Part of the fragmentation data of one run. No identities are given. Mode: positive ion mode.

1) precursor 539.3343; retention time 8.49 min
strong (>30%): 441.213 497.274 539.326
medium (5-30%): 111.039 129.989 147.120 189.018 197.970 201.119 205.983 224.124 247.181 270.971 299.995 318.814 335.695 363.809 364.413 389.264 426.783 442.201 442.237 464.465 479.311 495.374 497.387 497.547 498.282 499.298 515.287 523.410 536.560 536.597 537.265 537.332 537.396

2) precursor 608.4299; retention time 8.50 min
strong (>30%): 129.989 133.985 147.067 149.011 149.044 161.095 186.993 207.059 221.084 221.969 239.099 263.162 264.296 266.999 281.053 282.056 285.015 299.061 300.058 301.064 308.050 309.221 344.968 355.065 357.075 400.987 472.339 473.348 486.664 527.247 539.376 590.369 605.298 605.375 605.412 606.380

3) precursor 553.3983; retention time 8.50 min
strong (>30%): 134.992 155.070 156.949 170.081 193.202 218.161 299.372 312.164 313.178 369.235 398.277 550.621 551.328 551.366 551.633 553.401
medium (5-30%): 127.038 133.082 193.083 200.096 275.134 293.141 298.350 302.109 311.293 314.182 321.781 335.221 358.202 406.344 453.367 471.332 486.690 537.515 538.507 551.096

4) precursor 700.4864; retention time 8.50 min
strong (>30%): 246.157 274.147 528.327 588.353 640.440 641.448 700.482
medium (5-30%): 59.974 90.979 144.099 145.070 176.075 179.858 200.141 228.141 228.956 247.134 256.136 275.157 285.137 315.974 317.169 320.143 338.161 417.199 417.241 475.298 480.253 510.509 512.296 528.410 590.364 645.390 681.178 697.465 698.780

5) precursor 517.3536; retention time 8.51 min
strong (>30%): 107.971 109.064 120.944 149.057 158.974 173.134 182.056 196.963 197.070 200.158 211.154 235.177 240.179 241.148 250.235 252.881 255.200 268.160 282.110 290.801 295.959 308.106 343.123 364.174 388.248 407.241 408.256 409.242 444.759 447.286 467.309 485.300 502.371 514.411 515.362 515.432

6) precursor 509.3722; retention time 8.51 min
strong (>30%): 142.871 147.096 201.161 288.805 292.194 316.806 442.299 451.797 461.327 493.087 506.394 507.315 507.391
medium (5-30%): 85.988 123.091 134.066 145.106 210.019 224.106 243.112 245.074 266.966 296.212 317.788 318.789 321.263 339.285 372.205 400.261 423.230 463.394 465.311 468.325 469.377 506.329

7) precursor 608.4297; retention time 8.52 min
strong (>30%): 112.075 135.050 147.062 151.088 197.025 221.089 222.082 239.096 255.079 281.062 283.077 283.245 295.757 296.133 299.067 337.338 345.169 355.068 356.069 357.088 388.938 392.278 401.988 403.009 417.046 433.884 493.272 497.294 532.391 565.287 567.480 578.341 597.421 605.417 605.901 606.418

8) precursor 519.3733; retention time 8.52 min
strong (>30%): 123.100 149.130 251.046 295.116 381.322 407.243 408.250 409.327 517.305
medium (5-30%): 90.977 135.006 149.077 195.091 197.078 225.046 281.843 284.140 294.833 296.113 317.146 329.991 335.104 342.280 366.377 386.372 390.337 407.095 411.839 414.209 419.215 419.443 500.308 516.385 517.340 517.376 517.434

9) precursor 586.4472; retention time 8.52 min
strong (>30%): 226.102 362.187 418.250 474.313 475.316 530.377
medium (5-30%): 118.995 120.159 129.060 129.989 132.096 147.115 170.041 174.026 184.889 184.968 226.953 240.910 250.060 250.162 277.178 282.166 283.166 297.296 305.168 306.125 314.165 343.050 385.176 419.247 457.734 475.375 531.380 584.474 584.873 584.892

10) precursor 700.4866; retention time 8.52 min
strong (>30%): 145.063 147.127 158.965 174.065 213.128 228.138 233.167 243.133 246.119 256.135 262.168 265.115 274.133 275.118 288.156 291.151 320.147 360.148 392.246 410.241 416.197 416.749 417.220 420.152 463.098 476.215 524.340 528.326 529.323 551.400 589.358 640.466 641.469 642.494 671.442 698.476

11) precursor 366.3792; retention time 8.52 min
strong (>30%): 284.292
medium (5-30%): 99.929 101.062 106.071 109.064 114.094 116.108 117.072 120.081 126.097 144.101 144.135 145.111 154.157 164.149 175.154 177.170 182.148 200.165 201.167 216.916 231.066 251.083 255.079 266.283 275.157 279.256 280.186 281.129 285.296 306.215 325.178 335.261 336.100 347.970 363.244

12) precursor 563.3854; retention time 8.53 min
strong (>30%): 121.097 125.049 125.147 132.994 158.967 183.108 193.122 235.181 236.988 240.145 259.956 280.192 285.117 295.049 323.719 381.310 399.207 406.172 445.381 451.226 466.415 497.934 508.559 523.397 547.337 554.362 560.348 560.388 560.468 561.372 561.409 561.467
medium (5-30%): 254.802 493.228 493.352

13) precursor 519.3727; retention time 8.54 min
strong (>30%): 158.968 177.014 208.140 220.218 298.347 326.968 407.239 408.245 517.438
medium (5-30%): 123.116 150.129 166.981 184.889 242.963 295.121 296.116 329.315 333.180 333.220 334.162 339.131 371.388 398.964 399.469 407.298 418.071 444.785 445.272 463.287 464.290 471.376 475.290 477.301 516.359 516.494 517.286

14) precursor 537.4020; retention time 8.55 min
strong (>30%): 97.029 124.067 127.033 141.170 143.855 158.968 171.072 231.096 243.056 243.208 269.280 270.300 277.195 281.039 298.825 320.793 321.178 323.254 355.225 361.778 377.206 381.812 463.206 468.377 479.948 499.369 508.896 521.268 533.834 534.640 535.296 535.404 535.809

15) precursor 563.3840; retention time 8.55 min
strong (>30%): 109.105 179.058 184.881 226.953 237.920 310.314 316.197 336.184 338.252 371.162 371.233 387.688 391.195 397.979 409.701 430.306 433.731 443.246 461.297 502.229 508.973 513.306 522.473 537.455 561.343 561.399 561.669 561.857
medium (5-30%): 389.257 561.140

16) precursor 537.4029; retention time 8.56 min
strong (>30%): 537.399
medium (5-30%): 77.057 95.085 107.963 122.093 136.058 148.065 150.143 173.140 184.880 187.238 231.121 290.800 306.209 318.800 336.795 363.787 363.818 367.055 369.203 370.204 372.244 395.264 400.242 407.798 408.788 427.828 430.273 441.521 448.263 473.374 489.430 496.762 534.838 535.298 535.487

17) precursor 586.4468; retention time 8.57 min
strong (>30%): 282.154 306.128 362.189 363.194 418.251 419.253 474.312 475.317
medium (5-30%): 161.134 168.107 169.159 184.050 205.050 226.103 230.087 241.127 250.057 250.079 251.072 253.093 268.141 283.259 284.130 286.155 303.838 343.226 362.240 411.238 420.279 468.356 530.374 531.367 531.373 570.833 583.395 584.391

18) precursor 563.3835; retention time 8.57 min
strong (>30%): 563.378
medium (5-30%): 52.995 105.069 107.971 156.922 158.963 171.095 213.105 226.943 233.204 253.895 255.165 258.994 268.128 282.154 282.188 289.943 306.115 310.830 320.936 321.235 322.271 328.333 332.225 346.776 347.184 384.469 448.032 492.266 496.288 525.406 526.366 545.421 559.911 560.509 561.388

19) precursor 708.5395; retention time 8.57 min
strong (>30%): 122.098 123.099 362.188 418.243 474.311 530.362 664.320
medium (5-30%): 114.139 117.086 122.122 184.901 186.112 217.079 233.083 265.959 280.159 286.157 357.156 419.254 420.251 451.243 475.685 476.303 530.502 567.457 571.389 586.437 646.474 679.595 703.006 704.538 705.502 705.811 706.055 706.491 706.964

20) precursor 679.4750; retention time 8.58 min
strong (>30%): 94.065 97.082 129.985 157.119 169.042 192.180 252.881 252.985 253.147 287.147 297.996 334.216 379.037 387.245 418.264 492.977 500.273 516.861 526.813 554.616 556.783 567.315 568.349 575.369 602.375 602.638 607.397 608.439 623.363 634.451 677.066 677.112 677.440 677.475 677.778 677.948

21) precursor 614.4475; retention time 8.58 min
strong (>30%): 157.042 168.944 228.045 240.958 315.239 356.065 390.183 391.194 418.262 475.325 502.315 503.319 517.309 577.368 611.544
medium (5-30%): 60.025 173.101 185.117 190.062 223.080 227.042 267.005 284.009 346.235 355.066 372.179 389.269 424.283 530.359 549.146 571.423 593.551 610.418 611.391 611.499 612.400

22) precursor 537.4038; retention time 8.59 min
strong (>30%): 126.129 139.146 144.022 157.107 158.961 159.003 159.111 199.056 199.992 208.874 226.955 270.323 281.049 281.299 283.041 298.316 328.308 348.022 354.828 369.211 375.199 425.210 427.800 462.414 479.221 498.378 512.544 519.239 523.229 528.253 534.005 534.350 534.488 534.838 535.328 535.391

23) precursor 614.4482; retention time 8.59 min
strong (>30%): 147.064 150.114 215.158 240.958 262.062 282.052 357.075 390.186 409.150 450.918 502.316 503.312 514.723 538.388 577.340 612.484
medium (5-30%): 82.916 102.093 123.041 162.945 221.226 222.944 277.765 328.958 329.106 350.309 391.199 406.742 446.247 504.336 558.367 569.018 578.304 611.465 612.374 612.893

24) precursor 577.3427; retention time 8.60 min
strong (>30%): 125.025 168.941 186.946 240.964 241.960 242.960 290.167 347.176 377.326 409.152 411.145 577.336
medium (5-30%): 107.992 115.078 122.937 160.967 178.937 180.930 187.955 200.107 222.948 243.982 284.281 303.145 385.184 389.241 391.231 392.700 410.130 429.271 467.340 493.233 533.343 556.403 575.412 575.837

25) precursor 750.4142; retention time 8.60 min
strong (>30%): 709.378 710.378 711.379 712.379
medium (5-30%): 117.090 162.027 164.141 207.182 209.086 308.721 315.062 317.029 331.147 369.278 380.266 381.917 387.201 417.213 441.301 474.271 489.179 537.387 539.437 577.376 612.376 671.980 679.336 693.350 694.333 694.353 695.343 706.479 707.976 714.467 747.501 748.778

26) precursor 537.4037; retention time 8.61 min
strong (>30%): 123.118 129.980 168.146 177.170 179.165 186.025 205.190 217.755 236.862 239.094 263.113 273.042 273.131 276.791 281.302 284.798 304.876 316.165 343.160 352.237 369.202 377.341 415.030 434.374 462.349 466.337 469.994 475.094
medium (5-30%): 371.204 422.931

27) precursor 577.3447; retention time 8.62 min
strong (>30%): 170.941 240.959 242.953 411.139 577.346
medium (5-30%): 95.087 97.979 108.918 122.098 140.092 143.018 152.956 168.938 175.049 186.949 196.944 206.117 222.950 223.946 224.943 227.192 232.903 241.053 241.954 251.055 308.158 310.233 327.688 403.133 409.145 472.300 528.404 531.459 575.273 575.374 575.422

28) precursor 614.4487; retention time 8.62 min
strong (>30%): 240.961 577.330
medium (5-30%): 66.885 122.095 167.004 186.941 197.998 222.994 241.096 252.966 276.321 281.032 326.957 330.099 373.185 390.177 392.814 396.234 409.141 420.152 426.015 438.240 535.251 553.838 578.337 591.351 611.346 611.390 611.404 611.528 612.368 612.412 612.592 612.884 612.923 614.445

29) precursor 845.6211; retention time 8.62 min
strong (>30%): 233.079 251.094 279.085 280.105 281.086 297.098
medium (5-30%): 81.949 129.989 149.082 158.960 161.094 197.982 205.091 243.059 246.081 263.091 410.213 466.320 491.122 516.309 516.399 539.025 541.361 548.376 561.340 562.315 562.348 590.771 645.413 673.462 700.486 757.516 785.589 798.009 807.984 820.526

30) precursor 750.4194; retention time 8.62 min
strong (>30%): 709.377 710.379 711.384
medium (5-30%): 136.102 189.165 192.147 200.000 220.215 231.060 232.126 314.246 331.101 346.153 351.226 365.200 387.147 399.278 447.165 487.332 532.341 542.412 558.226 580.334 613.415 632.404 653.319 669.953 680.508 684.605 693.343 694.360 696.365 712.389 713.376 713.386 727.457

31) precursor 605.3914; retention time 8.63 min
strong (>30%): 537.397 538.391 539.381
medium (5-30%): 95.081 104.104 138.893 143.018 191.163 211.001 254.275 276.135 299.076 315.058 315.090 317.057 327.274 333.076 333.241 348.282 369.190 417.277 452.211 459.175 475.941 488.378 491.250 538.009 539.307 540.356 557.398 586.406 602.457 602.488 603.408 603.450 603.552

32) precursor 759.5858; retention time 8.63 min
strong (>30%): 150.949 156.083 158.968 166.126 170.188 221.113 228.168 230.114 261.083 271.154 300.261 355.063 400.261 423.203 454.296 505.458 506.134 518.314 526.237 534.510 535.323 647.438 648.765 670.963 734.905 735.440 737.498 756.545 757.499 758.008
medium (5-30%): 129.986 285.033 307.090 572.493 612.395 756.602

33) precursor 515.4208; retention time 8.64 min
strong (>30%): 143.017 513.399
medium (5-30%): 88.968 89.003 105.000 109.068 115.022 116.030 133.030 144.022 147.101 157.059 161.029 161.111 162.029 182.126 201.060 246.803 252.046 303.134 303.214 307.795 318.789 329.214 330.132 345.243 363.172 404.213 414.299 477.323 495.366 501.520 507.743 512.535

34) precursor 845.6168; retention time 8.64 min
strong (>30%): 187.080 233.083 261.074 279.087 561.327
medium (5-30%): 80.970 122.098 158.968 159.086 159.149 161.098 177.088 205.086 205.116 223.101 251.088 259.837 265.964 280.091 295.962 297.098 298.086 300.944 314.253 391.203 423.193 430.967 431.277 451.497 466.312 629.545 683.924 733.475 822.562 842.612 844.067

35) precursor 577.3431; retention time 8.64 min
strong (>30%): 240.961 242.959
medium (5-30%): 117.066 122.930 143.021 147.118 168.940 170.931 186.954 196.947 222.956 223.952 224.780 235.132 241.962 243.959 251.036 292.191 358.277 363.167 387.370 409.145 410.148 411.152 419.235 433.280 486.748 501.560 539.422 574.333 575.403 575.457 575.525

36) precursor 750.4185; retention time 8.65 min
strong (>30%): 709.371 710.381 711.371
medium (5-30%): 149.065 150.832 161.060 173.142 180.096 181.051 205.144 216.126 227.198 264.164 277.145 295.781 411.141 415.166 419.215 447.138 471.144 487.154 487.198 490.148 521.223 527.526 653.304 653.356 656.303 693.357 694.329 694.342 695.348 696.365 712.378 713.982 748.514

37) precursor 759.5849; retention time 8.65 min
strong (>30%): 311.079 321.182 423.201 535.311 536.329 647.449 649.465 757.473 757.533 757.933 758.053
medium (5-30%): 115.081 174.113 191.183 193.117 193.200 216.143 225.145 279.133 286.096 348.966 362.744 393.987 395.921 406.176 424.181 460.233 537.388 552.345 609.262 640.725 648.324 648.471 707.541 749.992 757.515

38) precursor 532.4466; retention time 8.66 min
strong (>30%): 89.008 104.998 115.023 143.017 530.350
medium (5-30%): 107.003 113.137 114.910 119.093 121.014 134.036 144.019 145.009 147.115 161.026 197.120 242.120 301.217 303.145 329.210 330.222 342.810 369.198 373.220 374.336 398.921 426.262 452.999 463.099 477.323 479.051 485.305 496.332 515.425 529.382 530.389

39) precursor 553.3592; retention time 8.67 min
strong (>30%): 441.226 497.280 498.295 551.357
medium (5-30%): 98.063 105.077 107.071 163.118 174.129 218.982 227.108 231.212 245.941 285.003 298.344 299.345 310.125 311.227 311.304 367.040 398.678 402.223 407.232 420.251 436.293 442.219 443.229 465.243 498.271 510.366 533.462 537.525 545.374 550.336 550.514 551.637

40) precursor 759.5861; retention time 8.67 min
strong (>30%): 107.967 115.076 122.095 200.130 222.076 241.139 246.161 249.179 325.193 419.248 423.185 433.263 535.332 537.400 579.424 647.453 648.462 649.496 713.430 757.001 757.519 758.013
medium (5-30%): 108.008 158.958 179.917 207.065 235.126 247.053 280.085 307.108 424.188 504.341 524.431 653.794 755.590 756.542

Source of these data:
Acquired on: maXis
Study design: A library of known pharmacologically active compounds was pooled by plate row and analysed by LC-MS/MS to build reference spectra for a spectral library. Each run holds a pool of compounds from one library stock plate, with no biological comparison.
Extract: methanol
Run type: standard
Dose: 10 µM
Title: NIH Pharmacologically Active Library
Repository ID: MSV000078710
